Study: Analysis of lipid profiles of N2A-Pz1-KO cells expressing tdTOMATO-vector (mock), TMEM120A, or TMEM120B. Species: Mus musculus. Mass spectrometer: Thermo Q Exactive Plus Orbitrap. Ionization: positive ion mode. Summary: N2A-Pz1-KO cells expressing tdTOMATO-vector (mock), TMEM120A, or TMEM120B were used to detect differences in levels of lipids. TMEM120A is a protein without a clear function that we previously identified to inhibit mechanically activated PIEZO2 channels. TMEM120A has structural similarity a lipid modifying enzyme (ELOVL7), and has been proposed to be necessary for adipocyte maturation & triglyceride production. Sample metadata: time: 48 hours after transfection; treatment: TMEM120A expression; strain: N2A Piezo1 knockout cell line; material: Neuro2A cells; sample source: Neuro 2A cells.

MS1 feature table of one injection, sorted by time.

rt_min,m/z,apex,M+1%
11.77,423.3246,2.7e5,33
11.77,450.3571,1.5e5,-
11.77,422.3258,1.4e5,-
11.78,610.4069,8.8e5,33
11.78,596.5088,5.8e5,35
11.78,383.3149,2.3e5,28
11.78,423.3074,2.3e5,-
11.78,494.4108,2.1e5,-
11.78,758.4930,8.8e5,44
11.78,327.3363,1.0e5,-
11.79,418.3520,2.7e5,-
11.79,548.4514,1.7e5,-
11.81,445.4074,1.5e5,-
11.81,374.3622,1.1e5,-
11.82,383.3626,2.7e5,-
11.82,739.5196,1.0e5,-
11.83,430.3521,4.8e5,28
11.84,444.4039,4.6e5,-
11.84,385.4146,1.2e5,-
11.84,358.3424,1.0e5,-
11.85,435.3075,3.3e5,-
11.85,618.4119,1.0e5,51
11.85,388.3778,2.4e5,-
11.85,441.3357,1.6e5,-
11.86,468.4404,7.3e5,29
11.86,417.3760,3.8e5,-
11.86,300.3167,9.1e4,-
11.87,323.2575,5.4e5,21
11.87,460.4263,1.6e5,-
11.87,474.4421,1.0e5,-
11.88,343.3677,3.7e5,-
11.88,430.3885,1.4e5,26
11.89,443.4757,1.4e5,-
11.90,700.8843,5.7e5,86
11.90,552.4827,5.2e5,34
11.90,690.8965,2.7e5,-
11.90,669.8975,2.5e5,-
11.90,399.4301,2.2e5,-
11.91,689.8933,7.8e5,73
11.91,711.8753,3.2e5,76
11.91,428.4568,5.7e5,-
11.92,442.4723,4.4e5,-
11.92,670.3991,2.1e5,16
11.92,363.3339,9.7e4,-
11.93,602.4148,1.8e5,39
11.93,353.2418,1.0e5,-
11.94,342.3553,3.0e5,11
11.94,1195.2191,1.2e5,41
11.94,327.2887,1.1e5,-
11.94,548.4663,9.4e4,-
11.95,580.4329,8.0e5,33
11.95,784.5085,3.8e5,49
11.95,429.4601,1.8e5,-
11.96,369.3355,1.6e5,-
11.96,612.5552,1.5e5,42
11.96,610.4432,1.2e5,44
11.97,324.3255,9.3e4,-
11.98,651.4779,1.5e5,-
11.98,582.5448,1.5e5,52
11.98,574.4670,1.4e5,-
11.99,588.3540,6.4e5,28
11.99,862.6235,5.6e5,55
11.99,1175.7007,2.8e5,66
11.99,439.3386,2.6e5,-
11.99,351.3252,1.9e5,-
11.99,381.3355,1.1e5,-
12.00,508.4565,5.1e5,32
12.00,792.5741,1.3e5,54
12.00,435.3867,1.1e5,-
12.00,629.4337,9.6e4,-
12.00,847.3685,9.4e4,39
12.01,861.3843,6.8e5,-
12.01,327.3251,1.8e5,23
12.01,388.3204,1.6e5,-
12.01,658.5026,9.2e4,-
12.02,588.8557,4.0e5,-
12.02,376.3202,1.5e5,29
12.02,405.3676,1.3e5,-
12.02,700.5710,1.1e5,-
12.02,406.3691,1.1e5,-
12.02,353.2807,1.0e5,-
12.02,356.3516,1.0e5,-
12.03,650.4744,3.6e5,-
12.03,875.3999,3.5e5,-
12.03,365.2445,2.8e5,-
12.03,538.3861,1.8e5,44
12.03,387.3615,1.3e5,-
12.03,864.6301,1.0e5,-
12.03,552.1959,9.3e4,-
12.04,711.6461,7.3e5,48
12.04,348.3254,6.4e5,-
12.04,434.3833,4.0e5,-
12.04,383.2914,2.7e5,34
12.04,411.3245,2.0e5,21
12.04,599.3449,2.0e5,-
12.04,449.3208,1.0e5,-
12.04,579.3483,9.5e4,-
12.04,376.3777,2.1e5,30
12.04,343.2627,1.8e5,26
12.05,862.3878,2.8e5,-
12.05,876.4034,1.4e5,-
12.05,479.3149,1.1e5,44
12.06,349.3287,1.9e5,-
12.06,608.4548,1.2e5,-
12.06,599.8466,1.0e5,-
12.07,525.5346,2.3e5,-
12.07,628.4303,2.1e5,-
12.07,536.5758,1.9e5,45
12.07,411.3825,1.7e5,-
12.07,750.5636,1.7e5,53
12.07,692.4123,1.3e5,-
12.08,720.4797,9.8e4,-
12.09,370.3672,1.1e5,-
12.09,364.3203,1.1e5,-
12.10,738.5630,1.6e5,-
12.10,580.5291,3.6e5,35
12.10,691.9107,1.9e5,-
12.10,538.4822,1.6e5,-
12.10,673.5267,1.5e5,51
12.10,721.5004,1.5e5,47
12.11,319.2626,8.6e5,23
12.11,383.3300,2.9e5,-
12.11,594.5448,1.6e5,44
12.12,311.2575,1.3e5,-
12.13,704.6515,3.7e5,48
12.13,636.4588,9.6e4,-
12.14,592.4562,4.3e5,-
12.14,464.4302,3.7e5,28
12.14,398.3733,2.6e5,-
12.14,597.4116,2.5e5,36
12.14,487.4826,2.2e5,32
12.15,425.4457,6.0e5,25
12.15,393.3330,2.3e5,-
12.15,411.4301,2.1e5,-
12.15,439.4613,1.1e5,-
12.16,395.3664,2.2e5,34
12.16,397.4144,1.3e5,-
12.16,538.5915,9.2e4,48
12.17,564.4015,5.1e5,-
12.17,341.2444,4.7e5,27
12.17,462.4014,1.6e5,-
12.17,496.4351,1.6e5,-
12.17,593.4597,1.5e5,-
12.17,384.3331,1.1e5,-
12.17,388.3776,2.9e5,29
12.17,819.3374,2.8e5,34
12.17,638.5706,2.3e5,51
12.17,898.2709,1.1e5,-
12.17,680.5212,9.9e4,-
12.17,532.4716,9.3e4,-
12.18,317.2444,5.0e5,-
12.18,504.4403,4.1e5,38
12.18,541.5294,3.0e5,40
12.18,445.4357,1.7e5,27
12.18,396.3941,1.6e5,-
12.18,586.3833,1.0e5,-
12.18,315.3080,9.3e4,-
12.18,685.9102,9.1e4,-
12.19,796.2613,7.1e5,34
12.19,369.3831,6.9e5,-
12.19,461.3980,4.8e5,-
12.19,388.3584,4.2e5,27
12.19,313.2924,3.3e5,-
12.19,321.3146,2.7e5,24
12.19,876.2890,2.7e5,39
12.19,515.4063,2.4e5,36
12.19,649.6594,2.0e5,36
12.19,335.3108,2.0e5,-
12.19,405.2991,2.0e5,-
12.19,565.4054,1.9e5,-
12.19,343.3199,1.5e5,-
12.19,698.4719,1.4e5,-
12.19,552.4250,1.3e5,-
12.19,392.3174,1.3e5,-
12.19,443.3875,1.1e5,-
12.19,395.3512,1.1e5,-
12.20,676.4899,6.4e5,-
12.20,776.5787,5.8e5,46
12.20,393.3138,5.6e5,24
12.20,409.3280,2.7e5,-
12.20,729.5050,2.0e5,-
12.20,752.5059,1.9e5,-
12.20,355.3676,1.2e5,-
12.20,377.3403,9.0e4,-
12.21,744.5136,5.7e5,38
12.21,697.6568,4.7e5,44
12.21,314.3047,3.9e5,-
12.21,382.3672,3.5e5,-
12.21,769.4977,2.5e5,44
12.21,798.5607,1.7e5,50
12.21,318.2478,1.3e5,-
12.21,750.5270,1.1e5,-
12.21,706.5367,1.1e5,47
12.21,385.3456,1.1e5,-
12.21,788.5424,9.1e4,-
12.22,334.3075,8.6e5,-
12.22,422.3596,6.8e5,32
12.22,404.3726,3.1e5,-
12.22,366.3050,2.0e5,-
12.22,774.5628,1.3e5,52
